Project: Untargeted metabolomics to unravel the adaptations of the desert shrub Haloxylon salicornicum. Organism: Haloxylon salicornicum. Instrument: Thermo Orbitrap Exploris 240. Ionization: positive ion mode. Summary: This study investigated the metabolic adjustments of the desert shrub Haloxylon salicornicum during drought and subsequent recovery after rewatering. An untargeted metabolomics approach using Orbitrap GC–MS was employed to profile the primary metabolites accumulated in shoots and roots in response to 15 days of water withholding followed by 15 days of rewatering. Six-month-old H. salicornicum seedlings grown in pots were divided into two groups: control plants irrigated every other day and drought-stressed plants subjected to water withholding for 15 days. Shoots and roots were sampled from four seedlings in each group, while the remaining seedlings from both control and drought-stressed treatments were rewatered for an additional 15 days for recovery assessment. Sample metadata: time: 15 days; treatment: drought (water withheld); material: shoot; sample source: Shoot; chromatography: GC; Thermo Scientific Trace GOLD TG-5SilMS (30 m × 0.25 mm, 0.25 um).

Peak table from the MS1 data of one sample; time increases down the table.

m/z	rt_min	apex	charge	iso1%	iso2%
447.151	16.68	2.9e7	1	38	-
204.100	16.68	1.5e7	-	-	-
379.161	16.68	1.2e7	-	-	-
74.046	16.68	7.3e7	-	-	-
151.024	16.68	5.5e7	-	-	-
150.045	16.68	5.2e7	-	-	-
61.011	16.68	3.1e7	-	-	-
231.087	16.68	1.4e7	1	18	-
133.050	16.68	1.1e7	-	-	-
225.043	16.68	1.1e7	-	-	-
75.044	16.68	4.6e7	1	4	5
419.156	16.68	3.3e7	-	-	-
77.005	16.68	1.1e7	-	-	-
167.056	16.68	5.2e7	-	-	-
129.037	16.68	3.5e7	-	-	-
133.014	16.68	2.0e7	-	-	-
291.126	16.68	1.7e7	-	-	-
627.251	16.68	1.2e7	-	-	-
75.026	16.68	6.2e7	-	-	-
191.092	16.68	2.6e7	-	-	-
46.995	16.68	1.7e7	-	-	-
58.023	16.68	9.4e6	-	-	-
59.031	16.69	2.9e7	-	-	-
75.026	16.69	6.3e7	-	-	-
227.085	16.69	1.1e7	1	18	-
330.119	16.69	1.1e7	-	-	-
75.026	16.69	5.9e7	-	-	-
89.042	16.69	1.6e7	-	-	-
217.108	16.70	3.6e7	1	16	-
319.158	16.70	1.2e7	1	28	13
157.068	16.70	1.2e7	1	9	5
117.037	16.70	1.8e7	1	4	-
59.031	16.70	1.7e7	1	2	-
129.073	16.70	2.1e7	1	5	4
59.031	16.71	1.1e7	-	-	-
142.050	16.74	9.8e6	-	-	-
75.044	16.80	9.9e6	-	-	-
45.016	16.80	2.3e7	-	-	-
393.141	16.81	1.5e7	-	-	-
61.011	16.81	1.0e7	-	-	-
75.044	16.81	1.1e7	1	4	8
393.177	16.81	1.0e7	1	34	17
61.011	16.81	1.1e7	-	-	-
45.016	16.81	2.7e7	1	1	4
430.154	16.81	1.0e7	1	37	15
399.123	16.81	1.2e7	-	-	-
75.044	16.81	1.1e7	1	4	8
59.031	16.82	1.7e7	-	-	-
61.011	16.85	9.5e6	-	-	-
129.037	16.86	1.4e7	-	-	-
206.096	16.86	1.0e7	-	-	-
91.057	16.86	2.5e7	1	3	-
217.108	16.86	3.7e7	1	14	6
45.016	16.86	2.4e7	-	-	-
74.046	16.86	2.2e7	1	4	3
205.100	16.86	2.2e7	-	-	-
129.073	16.86	1.7e7	-	-	-
189.076	16.86	4.8e7	1	10	8
147.066	16.86	3.0e7	-	-	-
220.119	16.86	2.3e7	-	-	-
59.031	16.86	1.8e7	1	3	4
157.068	16.86	1.5e7	1	8	-
319.158	16.86	1.9e7	1	28	-
89.042	16.86	1.5e7	-	-	-
151.024	16.86	1.4e7	-	-	-
150.045	16.86	1.1e7	1	7	-
167.056	16.87	1.1e7	-	-	-
61.011	16.87	1.2e7	-	-	-
330.119	16.89	1.4e7	1	31	9
203.074	16.90	2.3e7	1	11	3
85.029	16.91	9.4e6	-	-	-
116.029	16.92	9.7e6	-	-	-
275.113	16.92	1.9e7	1	20	7
85.028	16.92	1.0e7	-	-	-
229.089	16.92	1.0e7	1	11	-
59.031	16.92	9.5e6	-	-	-
174.113	16.93	3.1e7	-	-	-
61.011	16.95	1.0e7	-	-	-
59.031	16.96	1.0e7	-	-	-
131.034	16.96	1.0e7	-	-	-
75.026	16.96	4.5e7	-	-	-
74.050	16.97	2.8e7	-	-	-
305.108	16.97	1.5e7	-	-	-
147.044	16.97	1.5e7	-	-	-
294.131	16.97	1.3e7	1	22	-
130.045	16.97	1.6e7	-	-	-
448.153	16.97	1.2e7	-	-	-
46.995	16.97	1.1e7	-	-	-
151.024	16.97	3.6e7	-	-	-
191.092	16.97	1.8e7	-	-	-
133.014	16.97	1.2e7	-	-	-
305.142	16.97	6.5e7	1	26	11
189.076	16.97	5.2e7	-	-	-
74.046	16.97	4.6e7	1	4	-
171.047	16.97	2.9e7	1	8	-
151.042	16.97	2.4e7	-	-	-
61.011	16.97	1.9e7	-	-	-
217.071	16.97	1.9e7	1	15	-
277.147	16.97	1.8e7	1	23	12
59.031	16.97	1.4e7	-	-	-
204.100	16.97	1.1e7	1	14	-
45.016	16.97	5.5e7	-	-	-
221.085	16.97	3.2e7	-	-	-
129.037	16.97	2.2e7	-	-	-
217.108	16.97	2.2e7	1	14	-
345.137	16.97	2.0e7	1	29	11
373.132	16.97	1.2e7	1	29	18
447.151	16.97	3.1e7	-	-	-
37.015	16.97	1.6e7	-	-	-
239.095	16.97	1.5e7	-	-	-
91.057	16.97	5.7e7	-	-	-
167.056	16.97	3.4e7	-	-	-
150.045	16.97	3.3e7	1	7	-
419.156	16.97	1.3e7	-	-	-
291.127	16.97	9.7e6	-	-	-
75.044	16.97	2.6e7	1	4	-
129.037	17.03	5.3e7	1	4	1
331.267	17.03	2.2e7	1	24	5
135.047	17.03	1.2e7	1	4	4
45.016	17.07	1.1e7	-	-	-
77.005	17.08	1.2e7	-	-	-
59.031	17.09	2.0e7	-	-	-
399.123	17.09	1.1e7	-	-	-
430.154	17.09	9.8e6	-	-	-
75.044	17.10	3.8e7	-	-	-
91.057	17.10	6.0e7	-	-	-
59.031	17.10	2.4e7	-	-	-
131.034	17.10	2.3e7	-	-	-
75.044	17.10	4.9e7	-	-	-
142.045	17.10	1.8e7	-	-	-
99.026	17.10	1.4e7	-	-	-
477.162	17.10	1.4e7	-	-	-
95.013	17.10	1.4e7	-	-	-
129.037	17.10	1.1e7	-	-	-
61.011	17.11	5.0e7	-	-	-
77.005	17.11	3.2e7	-	-	-
145.049	17.11	3.1e7	1	7	-
189.076	17.11	1.6e7	1	12	-
75.044	17.11	4.7e7	-	-	-
133.050	17.11	1.6e7	-	-	-
197.063	17.11	2.7e7	1	14	-
73.043	17.11	1.0e7	-	-	-
117.037	17.11	1.0e7	-	-	-
73.052	17.11	9.8e6	-	-	-
58.023	17.11	9.5e6	-	-	-
204.100	17.11	1.4e7	-	-	-
75.026	17.12	6.6e7	-	-	-
77.005	17.13	3.2e7	-	-	-
169.068	17.14	1.3e7	-	-	-
306.143	17.14	6.2e7	-	-	-
225.043	17.14	9.8e6	-	-	-
335.135	17.14	4.0e7	1	22	-
125.042	17.14	1.5e7	-	-	-
171.047	17.14	9.8e6	-	-	-
75.044	17.14	5.1e7	-	-	-
387.111	17.14	2.3e7	-	-	-
231.087	17.14	1.1e7	-	-	-
359.117	17.14	5.0e7	-	-	-
74.050	17.14	4.7e7	-	-	-
307.139	17.14	2.7e7	-	-	-
77.005	17.14	3.6e7	-	-	-
133.014	17.14	3.2e7	-	-	-
46.995	17.14	3.0e7	-	-	-
43.000	17.14	2.8e7	-	-	-
144.052	17.14	2.6e7	-	-	-
313.092	17.14	2.4e7	1	27	12
148.065	17.14	2.2e7	-	-	-
286.099	17.14	1.7e7	-	-	-
37.015	17.14	1.3e7	-	-	-
61.011	17.15	5.7e7	-	-	-
59.031	17.15	2.5e7	-	-	-
287.077	17.15	1.3e7	1	28	-
151.042	17.15	6.2e7	-	-	-
245.066	17.15	3.9e7	1	19	-
331.122	17.15	1.9e7	1	26	-
107.013	17.15	1.5e7	-	-	-
343.121	17.15	3.2e7	-	-	-
169.033	17.15	1.6e7	-	-	-
360.118	17.15	1.5e7	-	-	-
358.145	17.15	1.5e7	-	-	-
271.082	17.15	1.2e7	1	22	-
123.008	17.15	1.1e7	-	-	-
144.056	17.15	4.5e7	-	-	-
221.085	17.15	2.1e7	1	22	-
101.042	17.15	1.5e7	-	-	-
153.037	17.15	9.4e6	-	-	-
239.095	17.15	1.2e7	-	-	-
203.074	17.26	1.8e7	1	11	4
87.055	17.26	9.6e6	-	-	-
59.031	17.30	1.3e7	-	-	-
45.016	17.30	1.9e7	-	-	-
45.016	17.30	2.5e7	-	-	-
275.113	17.31	1.6e7	1	19	9
74.042	17.31	1.4e7	-	-	-
175.113	17.31	1.2e7	-	-	-
61.011	17.31	1.5e7	-	-	-
75.044	17.31	1.5e7	-	-	-
59.031	17.31	2.5e7	1	3	5
100.058	17.31	1.2e7	-	-	-
74.042	17.31	1.7e7	-	-	-
89.042	17.32	1.8e7	-	-	-
75.044	17.32	1.6e7	1	6	11
45.016	17.32	3.4e7	-	-	-
274.129	17.32	1.5e7	-	-	-
151.024	17.32	1.9e7	-	-	-
319.158	17.32	1.8e7	1	30	12
150.045	17.32	1.5e7	1	10	7
129.037	17.32	1.3e7	-	-	-
56.050	17.32	1.3e7	-	-	-
243.116	17.32	1.2e7	1	22	-
87.055	17.32	6.3e7	1	4	-
89.042	17.32	1.9e7	-	-	-
61.011	17.32	1.8e7	-	-	-
151.042	17.32	1.3e7	-	-	-
92.053	17.32	1.2e7	-	-	-
117.037	17.32	2.8e7	-	-	-
91.057	17.32	2.5e7	-	-	-
74.046	17.32	2.3e7	-	-	-
217.108	17.32	1.7e7	-	-	-
205.108	17.32	1.0e7	1	15	-
147.066	17.32	5.1e7	-	-	-
202.113	17.32	2.0e7	1	11	3
171.095	17.32	2.0e7	-	-	-
129.073	17.32	2.0e7	1	4	-
173.087	17.32	1.8e7	1	5	4
167.056	17.32	1.7e7	-	-	-
157.068	17.32	1.6e7	1	7	-
116.053	17.32	1.1e7	-	-	-
74.050	17.32	1.5e7	-	-	-
92.053	17.33	1.3e7	-	-	-
74.042	17.33	2.5e7	-	-	-
92.053	17.33	1.4e7	-	-	-
59.031	17.33	1.3e7	-	-	-
74.042	17.34	3.1e7	-	-	-
46.995	17.34	1.4e7	-	-	-
74.042	17.34	3.3e7	-	-	-
129.048	17.34	1.1e7	-	-	-
243.099	17.34	9.6e6	-	-	-
76.021	17.34	9.6e6	-	-	-
45.016	17.35	2.4e7	-	-	-
92.053	17.35	2.1e7	1	2	-
101.053	17.35	2.0e7	-	-	-
117.048	17.35	1.3e7	-	-	-
200.067	17.35	9.4e6	-	-	-
173.056	17.35	2.0e7	-	-	-
359.139	17.35	1.9e7	1	29	13
61.011	17.35	1.7e7	-	-	-
46.995	17.35	1.5e7	-	-	-
74.042	17.35	3.5e7	-	-	-
100.021	17.35	1.4e7	-	-	-
46.995	17.35	1.5e7	-	-	-
261.098	17.40	2.1e7	1	18	-
333.137	17.41	1.3e7	-	-	-
59.031	17.41	1.2e7	-	-	-
149.060	17.42	9.9e6	-	-	-
59.031	17.42	1.8e7	-	-	-
75.044	17.42	3.7e7	-	-	-
75.026	17.42	4.6e7	-	-	-
266.112	17.42	1.2e7	-	-	-
61.011	17.42	2.8e7	-	-	-
59.031	17.42	2.1e7	-	-	-
149.061	17.42	1.4e7	-	-	-
91.057	17.42	7.0e7	1	4	4
74.046	17.42	6.1e7	-	-	-
307.139	17.42	6.0e7	1	21	-
151.042	17.42	4.8e7	-	-	-
103.057	17.42	3.0e7	1	6	-
133.050	17.42	2.5e7	-	-	-
367.161	17.42	1.9e7	1	34	21
133.014	17.42	1.9e7	-	-	-
193.088	17.42	1.6e7	1	11	-
167.056	17.43	6.3e7	-	-	-
265.111	17.43	5.3e7	-	-	-
205.101	17.43	1.4e7	-	-	-
434.203	17.43	1.2e7	1	46	13
35.350	17.43	1.1e7	-	-	-
81.034	17.44	1.2e7	-	-	-
143.052	17.44	3.8e7	-	-	-
320.146	17.44	3.3e7	-	-	-
219.104	17.44	2.9e7	-	-	-
507.227	17.44	1.5e7	-	-	-
432.200	17.44	4.1e7	-	-	-
215.092	17.44	1.9e7	1	15	-
148.065	17.44	1.4e7	1	13	-
189.076	17.44	3.7e7	-	-	-
292.130	17.44	1.4e7	-	-	-
317.142	17.44	9.5e6	-	-	-
343.158	17.44	2.7e7	-	-	-
157.068	17.44	1.8e7	-	-	-
218.109	17.44	6.8e7	-	-	-
35.350	17.44	1.2e7	-	-	-
433.205	17.44	2.9e7	-	-	-
243.123	17.44	1.9e7	1	19	-
222.085	17.44	1.4e7	-	-	-
43.000	17.44	1.2e7	-	-	-
291.127	17.44	5.4e7	-	-	-
75.026	17.44	3.5e7	-	-	-
61.011	17.44	2.7e7	-	-	-
239.095	17.45	3.7e7	-	-	-
393.177	17.45	1.6e7	-	-	-
150.045	17.45	6.5e7	1	7	3
129.037	17.45	5.8e7	-	-	-
151.024	17.45	5.6e7	-	-	-
129.073	17.45	4.9e7	-	-	-
75.026	17.45	4.9e7	-	-	-
75.044	17.45	4.1e7	-	-	-
131.034	17.45	2.4e7	-	-	-
59.031	17.45	2.2e7	-	-	-
35.350	17.45	1.1e7	-	-	-
46.995	17.45	1.4e7	-	-	-
261.098	17.53	3.3e7	1	18	7
203.074	17.53	3.5e7	1	11	3
159.084	17.53	1.6e7	1	6	4
171.047	17.53	1.2e7	1	9	-
45.016	17.54	1.7e7	-	-	-
214.108	17.54	1.1e7	1	15	7
57.070	17.55	5.0e7	-	-	-
85.028	17.55	1.0e7	-	-	-
43.054	17.55	3.3e7	-	-	-
41.039	17.55	2.5e7	-	-	-
43.054	17.56	4.5e7	-	-	-
85.028	17.56	1.3e7	-	-	-
116.029	17.56	1.1e7	-	-	-
243.105	17.56	1.1e7	1	15	-
275.113	17.56	2.5e7	-	-	-
247.118	17.56	1.1e7	1	18	7
55.054	17.56	5.2e7	1	5	1
41.039	17.57	4.6e7	-	-	-
55.054	17.57	5.7e7	-	-	-
85.101	17.57	5.5e7	1	7	-
69.070	17.57	4.1e7	-	-	-
83.086	17.57	2.1e7	-	-	-
83.013	17.57	2.1e7	-	-	-
56.062	17.57	2.0e7	1	6	-
97.101	17.57	1.9e7	1	10	-
67.054	17.57	1.8e7	1	6	-
70.078	17.57	1.8e7	1	8	-
55.018	17.57	1.4e7	-	-	-
45.016	17.57	2.8e7	-	-	-
61.011	17.57	1.3e7	-	-	-
174.113	17.58	3.7e7	-	-	-
55.018	17.58	2.4e7	1	4	-
61.011	17.58	1.6e7	-	-	-
59.031	17.58	1.8e7	-	-	-
133.014	17.58	1.1e7	-	-	-
433.171	17.58	1.1e7	-	-	-
74.046	17.58	3.4e7	-	-	-
359.153	17.58	3.1e7	1	33	15
151.042	17.58	2.2e7	-	-	-
45.016	17.58	4.0e7	-	-	-
83.013	17.58	3.7e7	1	6	-
305.142	17.58	3.2e7	1	27	11
347.153	17.58	2.7e7	1	30	12
129.037	17.58	2.3e7	1	3	44
74.050	17.58	2.2e7	-	-	-
61.011	17.58	1.6e7	-	-	-
217.108	17.58	5.8e7	1	15	7
91.057	17.58	4.0e7	-	-	-
292.134	17.58	3.8e7	1	25	-
150.045	17.58	3.1e7	-	-	-
151.024	17.58	2.9e7	-	-	-
333.137	17.58	3.6e7	-	-	-
167.056	17.58	2.9e7	-	-	-
189.076	17.58	1.9e7	-	-	-
191.092	17.58	1.7e7	-	-	-
75.044	17.59	2.2e7	-	-	-
334.139	17.59	1.0e7	-	-	-
75.026	17.60	5.0e7	-	-	-
61.011	17.60	1.2e7	-	-	-
75.026	17.60	5.7e7	-	-	-
59.031	17.60	1.3e7	-	-	-
61.011	17.61	1.5e7	-	-	-
75.026	17.61	6.1e7	1	4	4
263.074	17.61	5.7e7	1	18	3
143.052	17.61	4.7e7	-	-	-
221.085	17.61	1.9e7	-	-	-
217.071	17.61	3.4e7	1	16	-
171.011	17.61	1.6e7	1	8	4
179.052	17.61	3.9e7	1	10	-
305.107	17.61	1.8e7	1	27	12
61.011	17.61	1.5e7	-	-	-
337.093	17.61	1.4e7	1	28	10
135.063	17.61	1.3e7	1	9	-
333.101	17.61	2.2e7	1	26	14
95.049	17.61	1.7e7	-	-	-
219.087	17.61	1.2e7	1	17	-
59.031	17.61	1.6e7	-	-	-
89.042	17.62	1.6e7	-	-	-
320.159	17.62	1.4e7	-	-	-
129.073	17.62	3.6e7	1	5	-
91.057	17.62	2.9e7	-	-	-
157.068	17.62	3.6e7	1	6	-
117.037	17.62	2.3e7	1	5	5
75.044	17.62	1.8e7	-	-	-
319.158	17.62	5.1e7	-	-	-
205.108	17.62	1.7e7	-	-	-
204.100	17.63	1.7e7	-	-	-
230.103	17.65	9.7e6	1	18	-
59.031	17.68	1.0e7	-	-	-
89.042	17.68	1.7e7	-	-	-
